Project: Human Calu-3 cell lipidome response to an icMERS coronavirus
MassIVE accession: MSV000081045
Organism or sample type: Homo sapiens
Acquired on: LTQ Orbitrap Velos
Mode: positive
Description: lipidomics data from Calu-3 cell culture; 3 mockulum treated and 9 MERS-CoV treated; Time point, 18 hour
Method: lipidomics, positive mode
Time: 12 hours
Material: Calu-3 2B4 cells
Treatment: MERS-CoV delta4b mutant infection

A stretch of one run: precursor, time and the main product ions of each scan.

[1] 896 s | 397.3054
m/z (Th) = 100.102, 135.037, 149.016, 177.102, 267.165, 271.271, 298.254, 309.275, 323.291, 325.221, 337.307, 339.295, 341.237, 351.358, 361.353, 369.294, 379.263, 380.357
INTENSITY = 17, 6, 6, 7, 6, 9, 90, 23, 13, 12, 23, 12, 10, 11, 15, 27, 100, 8

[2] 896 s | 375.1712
m/z (Th) = 255.232, 263.047, 319.109, 375.172
INTENSITY = 3, 25, 100, 95

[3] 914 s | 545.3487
m/z (Th) = 183.979, 184.972, 266.128, 284.148, 460.217, 485.284, 486.286, 526.375, 527.370, 528.269
INTENSITY = 100, 14, 5, 2, 2, 6, 2, 43, 68, 7

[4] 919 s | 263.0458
m/z (Th) = 81.068, 95.072, 109.133, 121.070, 123.055, 133.103, 135.097, 137.097, 149.057, 151.120, 161.075, 163.135, 165.103, 175.117, 189.233, 203.218, 207.184, 245.227
INTENSITY = 4, 5, 10, 6, 11, 3, 6, 4, 9, 5, 5, 8, 7, 8, 7, 4, 6, 100

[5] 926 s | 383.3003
m/z (Th) = 148.963, 191.114, 219.126, 243.225, 251.233, 253.135, 261.095, 271.313, 309.187, 320.325, 323.214, 324.185, 325.244, 327.201, 337.262, 347.227, 365.348, 366.376
INTENSITY = 9, 7, 6, 12, 17, 6, 69, 8, 19, 11, 33, 6, 23, 13, 10, 7, 100, 8

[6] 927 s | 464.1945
m/z (Th) = 107.936, 128.954, 164.921, 245.950, 270.244, 275.007, 340.910, 352.043, 408.104
INTENSITY = 14, 48, 57, 19, 49, 19, 15, 24, 100

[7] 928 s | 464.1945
m/z (Th) = 239.192, 345.300, 351.201, 376.426, 379.156, 403.369, 404.412, 405.398, 406.394, 407.126, 408.166, 428.392, 429.359, 445.507, 446.436, 447.239
INTENSITY = 2, 3, 2, 2, 2, 3, 3, 7, 3, 9, 32, 2, 3, 6, 31, 100

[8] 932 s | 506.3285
m/z (Th) = 93.937, 119.009, 128.953, 144.851, 146.068, 155.010, 293.774, 334.174, 375.170, 376.176, 377.178, 386.145, 409.365, 431.232, 432.238, 433.241, 462.495, 489.303
INTENSITY = 3, 3, 8, 3, 2, 3, 3, 3, 7, 49, 80, 3, 3, 5, 30, 100, 3, 55

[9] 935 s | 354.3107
m/z (Th) = 102.993, 119.006, 121.040, 175.036, 253.194, 266.959, 269.165, 284.937, 294.122, 296.246, 301.363, 308.271, 318.221, 319.351, 326.320, 336.251, 337.265, 339.111
INTENSITY = 100, 3, 2, 46, 2, 27, 5, 16, 3, 3, 3, 5, 31, 5, 11, 47, 33, 3

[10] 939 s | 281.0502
m/z (Th) = 109.146, 121.130, 123.055, 135.111, 142.106, 149.126, 151.162, 163.167, 165.148, 170.223, 184.148, 221.233, 245.249, 246.232, 263.265, 264.241
INTENSITY = 2, 2, 2, 2, 2, 3, 2, 2, 4, 3, 3, 3, 48, 14, 100, 29

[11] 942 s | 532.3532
m/z (Th) = 319.109, 375.172, 431.235, 487.298, 532.353
INTENSITY = 5, 100, 67, 20, 25

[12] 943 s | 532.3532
m/z (Th) = 431.225, 487.299
INTENSITY = 29, 100

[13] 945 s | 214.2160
m/z (Th) = 86.086, 88.042, 99.025, 100.080, 102.121, 111.115, 114.002, 115.082, 116.084, 153.193, 154.155, 156.120, 161.115, 172.083, 177.219, 179.224, 196.161, 197.208
INTENSITY = 13, 80, 29, 23, 60, 16, 16, 8, 76, 6, 9, 8, 9, 27, 22, 21, 46, 100

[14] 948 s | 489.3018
m/z (Th) = 210.110, 319.109, 320.113, 321.116, 359.142, 375.172, 376.176, 377.179, 415.203, 433.243
INTENSITY = 27, 7, 25, 22, 2, 10, 60, 100, 2, 9

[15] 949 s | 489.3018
m/z (Th) = 375.230, 376.248, 377.252, 431.394, 432.361, 433.317, 471.406
INTENSITY = 2, 11, 16, 4, 30, 100, 4

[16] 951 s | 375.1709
m/z (Th) = 263.047, 319.109, 375.173
INTENSITY = 47, 100, 60

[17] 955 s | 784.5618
m/z (Th) = 245.195, 263.192, 280.284, 281.210, 298.253, 299.143, 431.242, 487.346, 728.562, 766.545
INTENSITY = 5, 6, 9, 5, 100, 3, 5, 26, 49, 56

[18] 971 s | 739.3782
m/z (Th) = 253.096, 363.265, 375.264, 432.315, 487.321, 488.418, 493.470, 511.484, 526.310, 531.445, 545.434, 592.395, 624.600, 641.545, 663.567, 679.303, 721.384, 722.455
INTENSITY = 22, 11, 11, 16, 31, 45, 10, 11, 10, 9, 100, 12, 10, 22, 11, 14, 44, 25

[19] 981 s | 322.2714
m/z (Th) = 105.016, 139.060, 151.175, 154.147, 198.083, 201.082, 205.036, 210.202, 224.280, 263.216, 266.187, 280.110, 286.295, 287.280, 294.162, 303.269, 304.264, 305.331
INTENSITY = 5, 5, 4, 4, 6, 4, 4, 4, 4, 11, 5, 8, 5, 12, 6, 10, 63, 100

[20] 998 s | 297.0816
m/z (Th) = 137.166, 219.175, 261.259, 262.217, 279.264, 280.338, 281.093
INTENSITY = 2, 8, 11, 4, 39, 15, 100

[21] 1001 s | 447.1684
m/z (Th) = 141.071, 159.076, 215.191, 223.091, 241.165, 243.221, 259.095, 271.216, 279.143, 289.215, 307.302, 335.156, 389.402, 391.185, 401.479, 429.300, 430.354, 431.168
INTENSITY = 10, 6, 8, 11, 6, 3, 16, 17, 30, 5, 5, 94, 4, 100, 3, 16, 3, 7

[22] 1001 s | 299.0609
m/z (Th) = 97.119, 111.050, 165.084, 179.160, 197.123, 199.136, 225.261, 245.198, 246.205, 263.204, 264.214, 270.260, 280.248, 281.228, 282.205, 282.999
INTENSITY = 3, 2, 2, 3, 2, 2, 2, 11, 10, 35, 27, 3, 59, 100, 32, 2

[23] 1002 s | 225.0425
m/z (Th) = 104.973, 109.143, 111.147, 123.084, 135.053, 137.098, 147.102, 151.137, 165.028, 179.124, 183.167, 184.091, 189.126, 190.109, 207.187, 208.207, 209.098, 211.138
INTENSITY = 6, 5, 11, 11, 5, 8, 4, 14, 13, 19, 7, 5, 17, 6, 100, 18, 50, 15

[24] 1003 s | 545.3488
m/z (Th) = 99.886, 104.107, 122.854, 126.840, 158.885, 184.073, 185.078, 220.132, 227.127, 337.737, 357.258, 415.202, 459.336, 459.729, 515.466, 543.062
INTENSITY = 5, 23, 6, 5, 5, 100, 18, 10, 6, 6, 7, 6, 10, 6, 6, 5

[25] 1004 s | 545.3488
m/z (Th) = 184.141, 249.127, 318.302, 385.354, 415.309, 441.468, 446.455, 459.485, 460.314, 461.291, 485.274, 487.325, 489.288, 510.578, 526.593, 527.396, 528.470, 536.906
INTENSITY = 12, 5, 16, 5, 5, 7, 5, 25, 10, 8, 100, 18, 7, 6, 7, 61, 25, 8

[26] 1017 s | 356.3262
m/z (Th) = 103.039, 151.079, 227.159, 245.175, 263.188, 268.217, 269.202, 282.300, 285.218, 287.147, 296.216, 300.325, 310.366, 320.368, 321.209, 328.254, 338.298, 339.287
INTENSITY = 9, 9, 10, 6, 6, 69, 6, 12, 8, 8, 25, 13, 9, 83, 6, 10, 100, 38

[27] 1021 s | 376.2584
m/z (Th) = 209.011, 222.185, 233.128, 262.288, 291.068, 292.206, 293.234, 294.164, 302.288, 303.251, 316.201, 319.153, 320.069, 334.196, 340.269, 341.251, 358.295, 359.304
INTENSITY = 10, 5, 5, 5, 7, 7, 65, 14, 28, 9, 6, 20, 100, 8, 5, 8, 87, 49

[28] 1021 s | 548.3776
m/z (Th) = 111.044, 125.000, 128.954, 129.054, 133.086, 183.101, 184.073, 185.077, 201.113, 281.196, 349.258, 350.262, 393.319, 394.323, 436.326, 461.384, 462.387, 487.214
INTENSITY = 7, 5, 10, 6, 5, 9, 100, 7, 7, 10, 26, 37, 10, 15, 11, 12, 68, 12

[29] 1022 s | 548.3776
m/z (Th) = 183.988, 273.186, 313.196, 349.299, 435.490, 436.368, 461.421, 462.430, 513.361, 529.389, 530.485, 531.370, 539.919
INTENSITY = 5, 7, 5, 3, 3, 9, 3, 11, 55, 3, 10, 100, 2

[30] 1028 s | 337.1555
m/z (Th) = 139.062, 153.040, 177.151, 191.211, 195.131, 205.110, 211.265, 215.187, 241.288, 263.201, 265.249, 277.192, 279.271, 281.126, 301.336, 318.349, 319.257, 320.281
INTENSITY = 5, 5, 4, 5, 8, 4, 6, 9, 5, 5, 9, 11, 4, 13, 12, 6, 100, 4

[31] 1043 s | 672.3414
m/z (Th) = 545.793, 561.339, 570.145, 574.506, 579.583, 596.573, 598.516, 603.447, 611.694, 612.470, 614.457, 617.312, 628.459, 637.525, 640.520, 653.689, 654.733, 655.631
INTENSITY = 6, 17, 9, 8, 12, 8, 10, 6, 17, 8, 14, 100, 8, 10, 6, 12, 45, 95

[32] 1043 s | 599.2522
m/z (Th) = 175.016, 181.026, 184.073, 185.077, 227.047, 231.078, 257.058, 283.109, 313.120, 331.130, 369.183, 487.128, 543.191, 599.254
INTENSITY = 3, 5, 25, 2, 5, 3, 3, 10, 51, 2, 18, 20, 100, 33

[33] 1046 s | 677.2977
m/z (Th) = 220.063, 409.322, 471.205, 472.195, 555.552, 564.585, 592.422, 593.218, 619.672, 620.636, 621.418, 622.403, 631.402, 633.696, 645.772, 646.994, 659.652, 660.531
INTENSITY = 6, 7, 35, 8, 6, 17, 33, 10, 10, 9, 100, 33, 7, 9, 12, 6, 22, 14

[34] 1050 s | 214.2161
m/z (Th) = 99.086, 114.133, 115.080, 122.166, 138.093, 143.123, 153.089, 154.077, 155.188, 156.016, 157.094, 158.071, 168.050, 172.080, 173.110, 179.188, 182.204, 197.210
INTENSITY = 21, 47, 8, 8, 17, 5, 5, 26, 7, 13, 49, 76, 8, 31, 6, 52, 7, 100

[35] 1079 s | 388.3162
m/z (Th) = 150.074, 205.194, 219.117, 244.297, 264.082, 269.338, 275.177, 303.330, 304.204, 311.344, 328.357, 329.367, 332.238, 333.169, 346.229, 356.286, 370.310, 371.227
INTENSITY = 6, 4, 5, 3, 4, 10, 3, 6, 4, 6, 13, 5, 18, 4, 6, 5, 57, 100

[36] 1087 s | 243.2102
m/z (Th) = 109.052, 119.090, 121.017, 131.014, 133.018, 135.119, 145.062, 147.089, 149.145, 159.057, 161.091, 163.124, 173.116, 175.111, 187.121, 201.132, 215.158, 225.199
INTENSITY = 10, 7, 14, 18, 16, 16, 35, 35, 15, 50, 50, 8, 100, 23, 87, 40, 39, 8

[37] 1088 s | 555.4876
m/z (Th) = 163.151, 177.152, 222.143, 243.185, 261.203, 278.249, 327.305, 328.174, 361.130, 415.357, 481.407, 495.508, 497.471, 511.314, 537.408, 538.558, 539.565, 546.782
INTENSITY = 4, 4, 2, 17, 31, 100, 2, 3, 2, 3, 2, 4, 5, 2, 13, 11, 3, 2

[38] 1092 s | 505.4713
m/z (Th) = 244.273, 262.194, 278.295, 279.321, 363.336, 365.320, 419.286, 422.238, 424.214, 425.362, 446.319, 447.372, 448.370, 449.505, 450.337, 488.519, 489.443, 490.151
INTENSITY = 22, 25, 51, 75, 17, 75, 12, 29, 28, 10, 23, 15, 22, 12, 27, 100, 77, 12

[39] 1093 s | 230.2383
m/z (Th) = 74.067, 86.022, 88.037, 89.041, 97.027, 99.993, 101.121, 102.047, 103.054, 114.119, 116.059, 117.049, 130.136, 131.065, 145.135, 159.189, 173.130, 187.220
INTENSITY = 10, 6, 100, 40, 5, 10, 6, 80, 47, 9, 29, 33, 11, 10, 10, 14, 5, 7

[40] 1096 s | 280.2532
m/z (Th) = 123.023, 137.039, 150.088, 151.017, 163.162, 164.088, 165.166, 178.168, 179.104, 198.140, 223.136, 224.174, 243.156, 244.200, 245.175, 250.246, 262.210, 263.187
INTENSITY = 2, 2, 2, 2, 3, 4, 3, 3, 3, 2, 2, 3, 3, 12, 38, 3, 31, 100

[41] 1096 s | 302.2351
m/z (Th) = 141.160, 163.850, 224.140, 284.294, 302.237
INTENSITY = 3, 3, 3, 4, 100

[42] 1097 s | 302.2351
m/z (Th) = 116.955, 149.068, 175.193, 187.059, 190.004, 201.208, 202.065, 208.259, 218.157, 222.226, 229.272, 243.872, 246.132, 267.180, 275.228, 284.317, 285.206, 287.181
INTENSITY = 3, 8, 5, 3, 3, 8, 3, 5, 4, 4, 3, 4, 3, 32, 4, 31, 100, 3

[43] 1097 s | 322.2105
m/z (Th) = 163.148, 263.237, 303.268, 305.249, 322.212
INTENSITY = 1, 1, 1, 1, 100

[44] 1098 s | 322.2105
m/z (Th) = 149.012, 151.153, 154.107, 193.173, 196.127, 238.216, 263.287, 264.229, 266.334, 276.246, 277.281, 278.307, 280.274, 286.245, 287.303, 290.175, 304.219, 305.271
INTENSITY = 7, 7, 7, 9, 14, 12, 38, 9, 8, 6, 8, 5, 7, 9, 27, 7, 100, 79

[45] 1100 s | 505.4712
m/z (Th) = 145.146, 177.135, 182.191, 224.145, 228.218, 243.275, 261.229, 278.247, 364.328, 390.120, 444.308, 445.545, 446.307, 449.346, 459.477, 487.474, 488.332, 489.186
INTENSITY = 3, 3, 3, 3, 5, 21, 25, 100, 37, 3, 4, 5, 4, 21, 4, 36, 37, 6

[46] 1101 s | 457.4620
m/z (Th) = 228.230, 229.222, 230.201
INTENSITY = 56, 100, 55

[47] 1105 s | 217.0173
m/z (Th) = 95.117, 105.123, 107.100, 119.069, 121.007, 133.081, 135.134, 147.144, 149.135, 155.089, 157.129, 161.033, 173.068, 175.120, 188.225, 189.201, 199.163, 200.215
INTENSITY = 16, 17, 15, 23, 41, 86, 46, 66, 18, 39, 69, 79, 56, 54, 13, 51, 100, 10

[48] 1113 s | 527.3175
m/z (Th) = 149.142, 191.054, 300.275, 342.418, 388.802, 398.157, 413.999, 453.436, 454.286, 455.423, 467.438, 469.444, 471.416, 484.394, 496.397, 509.400, 510.395, 518.375
INTENSITY = 7, 83, 5, 11, 5, 75, 5, 8, 46, 6, 5, 8, 5, 12, 4, 72, 100, 7

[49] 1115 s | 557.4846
m/z (Th) = 278.261, 280.308, 329.162, 330.353, 418.455, 419.382, 443.520, 465.280, 497.562, 499.307, 502.343, 511.612, 518.425, 526.635, 527.717, 539.464, 540.507, 557.480
INTENSITY = 36, 24, 17, 56, 41, 58, 29, 30, 29, 40, 18, 17, 13, 15, 13, 72, 100, 50

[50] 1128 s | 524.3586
m/z (Th) = 104.107, 184.073, 185.077, 186.078
INTENSITY = 4, 100, 25, 17

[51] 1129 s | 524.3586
m/z (Th) = 184.018, 185.034, 186.021, 339.366, 410.896, 464.354, 478.468, 496.466, 504.423, 506.435, 507.337
INTENSITY = 99, 37, 26, 3, 5, 3, 2, 4, 4, 100, 4

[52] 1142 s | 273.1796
m/z (Th) = 135.099, 147.045, 149.017, 151.169, 161.194, 189.144, 191.154, 199.203, 201.103, 203.171, 213.193, 215.142, 217.118, 229.242, 231.166, 245.252, 255.173, 256.275
INTENSITY = 6, 8, 15, 6, 10, 11, 8, 16, 9, 19, 8, 7, 35, 12, 13, 24, 100, 6

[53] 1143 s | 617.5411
m/z (Th) = 140.144, 141.147, 142.150, 364.277, 365.282, 460.414, 461.416, 462.418, 463.422, 476.402, 477.405, 478.409, 502.416, 503.418, 504.418, 505.418, 544.497, 617.544
INTENSITY = 45, 30, 6, 2, 3, 2, 11, 19, 6, 9, 17, 5, 5, 19, 24, 8, 3, 100

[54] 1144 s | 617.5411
m/z (Th) = 140.066, 141.049, 365.289, 461.471, 462.453, 475.452, 476.440, 477.453, 478.444, 502.495, 503.505, 504.462, 505.447, 544.546, 601.598
INTENSITY = 3, 3, 2, 6, 10, 2, 13, 24, 8, 9, 55, 100, 22, 2, 4

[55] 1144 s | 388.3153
m/z (Th) = 98.983, 103.913, 111.922, 121.879, 129.931, 133.087, 142.851, 254.311, 276.051, 284.916, 292.813, 300.230, 328.160, 340.165, 349.979, 388.319
INTENSITY = 4, 3, 9, 3, 4, 9, 3, 3, 3, 3, 3, 12, 3, 4, 4, 100

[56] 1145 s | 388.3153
m/z (Th) = 176.984, 226.169, 235.129, 269.283, 275.192, 315.353, 317.291, 328.353, 330.187, 332.390, 342.363, 353.298, 358.089, 370.392, 371.287, 372.372, 374.311, 379.453
INTENSITY = 7, 7, 19, 13, 12, 8, 8, 17, 7, 9, 13, 9, 9, 54, 100, 8, 10, 14

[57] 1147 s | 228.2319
m/z (Th) = 69.072, 74.080, 81.059, 85.032, 86.067, 88.047, 95.131, 100.095, 102.012, 111.112, 114.044, 116.111, 130.027, 144.107, 158.163, 172.191, 186.198, 191.235
INTENSITY = 6, 9, 4, 5, 5, 100, 4, 12, 89, 4, 7, 45, 17, 12, 10, 8, 4, 5

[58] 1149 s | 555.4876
m/z (Th) = 163.081, 165.059, 187.149, 243.211, 261.208, 278.219, 327.035, 438.134, 481.331, 495.472, 496.430, 497.331, 498.386, 520.475, 523.444, 537.460, 538.503, 547.080
INTENSITY = 2, 2, 2, 20, 30, 100, 12, 2, 4, 7, 3, 78, 8, 5, 2, 15, 10, 5

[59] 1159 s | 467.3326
m/z (Th) = 217.090, 238.996, 322.251, 323.240, 379.340, 385.225, 393.430, 395.400, 403.465, 407.360, 408.256, 409.319, 411.195, 421.441, 448.419, 449.412, 450.379, 459.020
INTENSITY = 15, 46, 6, 7, 13, 9, 10, 22, 13, 32, 8, 11, 29, 11, 7, 100, 32, 23

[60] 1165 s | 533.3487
m/z (Th) = 339.304, 392.462, 413.374, 445.530, 451.337, 459.506, 471.294, 473.408, 474.474, 475.469, 477.343, 487.278, 488.454, 489.299, 514.527, 515.528, 516.450, 524.935
INTENSITY = 12, 11, 8, 10, 13, 11, 10, 51, 32, 13, 14, 19, 10, 10, 32, 100, 44, 31

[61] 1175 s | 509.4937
m/z (Th) = 132.141, 163.881, 184.073, 245.065, 254.250, 255.252, 256.255, 398.059
INTENSITY = 31, 31, 64, 31, 60, 100, 42, 32

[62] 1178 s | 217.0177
m/z (Th) = 83.061, 119.137, 121.103, 128.985, 133.090, 135.097, 143.172, 147.120, 155.074, 157.043, 161.097, 173.040, 175.074, 175.908, 189.218, 198.009, 199.111, 200.169
INTENSITY = 9, 5, 13, 13, 19, 10, 9, 40, 39, 100, 42, 45, 52, 7, 15, 4, 82, 9

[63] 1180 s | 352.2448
m/z (Th) = 165.048, 193.176, 194.106, 210.051, 226.112, 270.242, 278.292, 292.197, 293.281, 296.310, 299.281, 310.262, 316.275, 317.296, 324.370, 333.654, 334.363, 335.313
INTENSITY = 4, 2, 3, 3, 2, 11, 3, 30, 11, 5, 3, 8, 11, 8, 3, 4, 69, 100

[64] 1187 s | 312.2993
m/z (Th) = 123.003, 151.138, 152.158, 166.145, 234.176, 239.200, 245.296, 252.224, 253.223, 263.217, 267.262, 270.207, 276.236, 277.253, 281.307, 284.280, 294.247, 295.272
INTENSITY = 4, 3, 6, 4, 2, 3, 3, 5, 2, 8, 3, 3, 11, 2, 2, 100, 41, 8

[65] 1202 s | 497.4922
m/z (Th) = 104.107, 105.110, 160.060, 184.073, 185.077, 242.945, 243.251, 243.941, 244.942, 255.118, 364.019, 365.021, 409.332, 437.247, 441.209, 460.213, 461.216, 479.333
INTENSITY = 46, 9, 5, 100, 28, 16, 5, 12, 14, 3, 14, 12, 5, 3, 5, 3, 3, 15

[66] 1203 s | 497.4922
m/z (Th) = 184.034, 185.056, 220.196, 238.172, 242.168, 243.202, 244.172, 254.214, 255.196, 256.178, 325.321, 409.306, 423.222, 437.323, 439.378, 441.235, 479.366, 480.504
INTENSITY = 9, 3, 3, 6, 32, 57, 30, 49, 100, 59, 2, 5, 3, 10, 4, 8, 65, 9

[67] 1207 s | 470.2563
m/z (Th) = 216.952, 228.220, 229.257, 242.263, 270.259, 276.337, 277.186, 303.225, 329.258, 396.327, 409.218, 410.376, 412.392, 434.457, 452.386, 453.395
INTENSITY = 100, 2, 3, 3, 3, 7, 2, 5, 3, 3, 2, 4, 3, 2, 14, 11

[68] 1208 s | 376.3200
m/z (Th) = 209.129, 217.195, 235.206, 252.233, 292.203, 293.186, 298.151, 302.186, 314.146, 316.162, 319.169, 320.173, 332.157, 334.172, 358.250, 376.319
INTENSITY = 1, 1, 2, 2, 3, 7, 2, 8, 10, 38, 3, 2, 2, 8, 3, 100

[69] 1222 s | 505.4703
m/z (Th) = 128.953, 184.073, 198.974, 261.156, 274.213, 344.939, 369.776, 388.871, 432.240, 445.369, 446.265, 462.250, 473.196, 497.408
INTENSITY = 41, 100, 16, 11, 8, 10, 9, 9, 14, 12, 16, 18, 8, 9

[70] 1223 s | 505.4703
m/z (Th) = 184.080, 264.161, 445.416, 446.352, 487.418, 488.367
INTENSITY = 2, 100, 2, 4, 11, 20

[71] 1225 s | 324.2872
m/z (Th) = 86.073, 88.062, 95.106, 150.865, 212.171, 240.232, 254.246, 264.079, 265.293, 266.239, 268.233, 278.270, 282.301, 289.274, 296.245, 305.298, 306.229, 307.316
INTENSITY = 10, 11, 8, 8, 10, 12, 20, 14, 17, 15, 23, 8, 64, 22, 22, 9, 100, 63

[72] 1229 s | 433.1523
m/z (Th) = 159.044, 171.113, 215.115, 223.037, 243.207, 245.018, 271.242, 279.112, 321.068, 335.202, 377.145, 415.397, 416.402
INTENSITY = 3, 2, 11, 9, 2, 10, 11, 36, 31, 85, 100, 3, 5

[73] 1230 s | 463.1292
m/z (Th) = 192.928, 195.114, 255.117, 305.235, 371.164, 378.084, 386.409, 401.323, 402.489, 403.305, 405.420, 407.358, 419.232, 420.314, 427.388, 444.503, 445.423, 446.278
INTENSITY = 11, 5, 10, 7, 5, 5, 6, 5, 5, 12, 7, 13, 18, 8, 11, 30, 100, 36

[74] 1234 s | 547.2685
m/z (Th) = 220.918, 264.993, 293.169, 294.177, 435.261, 459.505, 462.374, 487.558, 489.535, 490.413, 491.279, 503.326, 505.434, 506.616, 528.525, 529.496, 530.512, 538.681
INTENSITY = 5, 5, 9, 9, 8, 8, 9, 16, 20, 29, 100, 9, 6, 7, 8, 71, 41, 8
